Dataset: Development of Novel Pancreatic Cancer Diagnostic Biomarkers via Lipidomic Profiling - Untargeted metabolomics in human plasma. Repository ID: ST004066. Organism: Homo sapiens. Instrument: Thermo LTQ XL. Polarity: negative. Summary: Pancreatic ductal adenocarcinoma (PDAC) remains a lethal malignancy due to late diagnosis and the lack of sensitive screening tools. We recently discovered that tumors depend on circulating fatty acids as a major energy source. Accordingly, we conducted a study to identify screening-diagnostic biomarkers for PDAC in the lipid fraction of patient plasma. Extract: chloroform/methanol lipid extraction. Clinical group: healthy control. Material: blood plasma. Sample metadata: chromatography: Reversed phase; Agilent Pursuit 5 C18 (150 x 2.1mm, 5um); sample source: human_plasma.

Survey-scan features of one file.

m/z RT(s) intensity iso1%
239.066 493 1.6e4 -
293.175 493 1.5e4 -
187.133 493 3.7e4 -
138.019 493 2.0e4 -
131.071 493 1.7e4 -
251.147 493 1.7e4 -
852.572 497 1.4e4 -
828.572 500 8.0e4 50
187.097 505 2.1e4 -
355.320 506 2.6e4 -
748.525 507 1.0e5 42
423.419 507 4.6e4 -
369.336 507 2.4e4 -
409.403 507 5.1e4 -
297.242 507 2.2e4 -
112.985 509 7.4e5 -
381.372 509 6.6e4 -
395.388 509 5.3e4 -
698.509 509 4.2e4 -
271.227 509 3.6e4 -
243.190 509 3.5e4 -
313.273 509 3.4e4 -
437.434 509 3.2e4 -
327.289 509 2.9e4 -
367.357 509 2.6e4 -
451.450 509 2.2e4 -
299.258 510 3.8e4 -
341.305 510 2.7e4 -
285.242 511 3.4e4 -
257.211 511 3.3e4 -
180.972 511 2.5e4 -
243.159 512 2.3e4 -
187.097 513 2.3e4 -
201.149 514 2.7e4 -
775.593 518 5.4e4 46
138.019 518 1.7e4 -
243.196 521 1.7e4 -
778.556 522 1.4e4 -
878.587 523 1.9e4 -
804.573 530 1.4e5 45
854.588 539 5.9e4 51
250.144 545 1.2e5 -
187.130 545 3.6e4 -
239.066 545 1.5e4 -
251.147 547 1.8e4 -
830.588 552 9.8e4 50
233.154 552 8.0e3 -
168.989 563 2.7e4 -
215.164 565 3.4e4 -
327.289 569 2.1e4 -
341.305 569 1.7e4 -
243.160 570 2.0e4 -
750.541 573 2.1e4 -
856.603 579 4.6e4 46
138.019 584 2.7e4 -
145.087 590 4.0e4 -
173.118 593 1.1e5 -
187.133 593 6.5e4 -
201.149 593 5.4e4 -
243.191 593 4.2e4 -
159.102 593 4.1e4 -
131.071 593 2.6e4 -
293.175 593 2.1e4 -
215.164 594 4.0e4 -
102.957 594 1.9e4 -
243.196 595 3.6e4 -
243.191 598 3.6e4 -
803.625 604 3.9e4 44
341.305 609 1.5e4 -
102.957 609 1.4e4 -
829.640 616 1.6e4 -
832.603 617 3.3e4 49
251.147 617 1.4e4 -
855.655 622 2.1e4 -
187.133 636 5.6e4 -
215.160 644 3.7e4 -
215.160 654 3.7e4 -
341.305 654 1.9e4 -
215.160 667 3.4e4 -
180.972 674 5.9e4 -
229.180 674 5.4e4 -
257.211 674 4.8e4 -
243.191 674 4.7e4 -
215.164 674 3.7e4 -
313.274 674 2.8e4 -
243.159 674 2.5e4 -
293.175 674 2.3e4 -
159.061 683 2.8e4 -
187.130 688 5.2e4 -
215.160 688 3.9e4 -
187.097 688 3.4e4 -
327.289 688 2.2e4 -
139.007 688 2.1e4 -
102.957 690 4.6e4 -
248.960 690 4.4e4 -
129.976 694 3.0e4 -
215.164 696 3.7e4 -
174.956 696 3.2e4 -
243.160 696 2.1e4 -
159.017 697 2.1e4 -
159.102 702 2.6e4 -
832.658 708 1.3e4 -
857.671 712 3.3e4 56
831.655 712 2.8e4 -
159.102 723 2.7e4 -
131.071 723 1.7e4 -
293.175 727 2.4e4 -
215.160 728 3.8e4 -
187.133 729 5.1e4 -
341.305 733 1.9e4 -
243.191 733 4.1e4 -
327.289 734 2.4e4 -
159.102 743 2.5e4 -
692.616 743 2.5e4 -
666.601 744 2.5e4 -
656.573 744 2.5e4 -
243.196 745 3.4e4 -
682.587 745 2.8e4 -
159.102 752 2.5e4 -
215.164 759 3.3e4 -
159.066 761 2.2e4 -
215.164 769 3.4e4 -
682.588 769 2.2e4 -
159.102 770 2.3e4 -
187.133 792 4.7e4 -
243.159 794 2.4e4 -
201.145 794 4.3e4 -
243.191 794 4.3e4 -
187.097 794 2.9e4 -
201.149 795 4.5e4 -
187.133 797 4.6e4 -
299.258 797 3.5e4 -
187.103 797 3.0e4 -
187.097 803 2.6e4 -
670.588 812 4.1e4 -
139.007 815 3.2e4 -
158.978 815 3.3e4 -
159.062 815 2.5e4 -
293.175 815 2.4e4 -
187.133 823 5.1e4 -
215.164 824 3.7e4 -
238.931 824 2.6e4 -
104.954 835 2.2e4 -
243.196 836 3.9e4 -
158.978 836 3.2e4 -
159.062 836 2.3e4 -
170.944 842 1.9e4 -
159.013 844 3.1e4 -
187.103 862 3.0e4 -
243.191 863 4.4e4 -
271.227 863 4.0e4 -
215.159 863 3.7e4 -
285.242 863 3.5e4 -
327.289 863 2.4e4 -
243.160 863 2.2e4 -
159.102 864 2.6e4 -
215.164 867 3.5e4 -
187.133 871 4.4e4 -
201.149 873 4.4e4 -
215.159 873 3.1e4 -
158.978 876 2.7e4 -
159.063 877 2.1e4 -
159.014 884 2.9e4 -
187.124 891 3.1e4 -
684.603 892 7.4e4 42
694.632 892 3.5e4 -
159.008 898 3.2e4 -
170.944 913 2.0e4 -
226.965 913 1.9e4 -
327.289 920 1.6e4 -
313.274 923 2.5e4 -
226.965 923 2.1e4 -
170.944 923 2.0e4 -
187.127 924 4.6e4 -
243.196 931 3.8e4 -
248.960 933 6.0e4 -
159.012 933 3.8e4 -
187.133 950 4.3e4 -
187.134 1010 4.3e4 -
215.165 1010 3.4e4 -
226.965 1011 2.1e4 -
159.011 1013 3.8e4 -
293.174 1013 2.0e4 -
139.007 1046 4.1e4 -
146.966 1053 1.1e5 -
121.944 1053 2.2e4 -
119.947 1059 6.1e4 -
94.925 1059 2.7e4 -
92.928 1059 2.4e4 -
187.133 1062 2.6e4 -
228.902 1067 3.7e4 -
248.960 1070 2.4e5 -
238.931 1070 1.2e5 -
316.947 1070 1.2e5 -
170.944 1070 8.4e4 -
306.918 1070 7.5e4 -
104.954 1070 6.6e4 -
294.952 1074 1.3e5 -
362.939 1074 7.3e4 -
226.965 1074 2.8e5 -
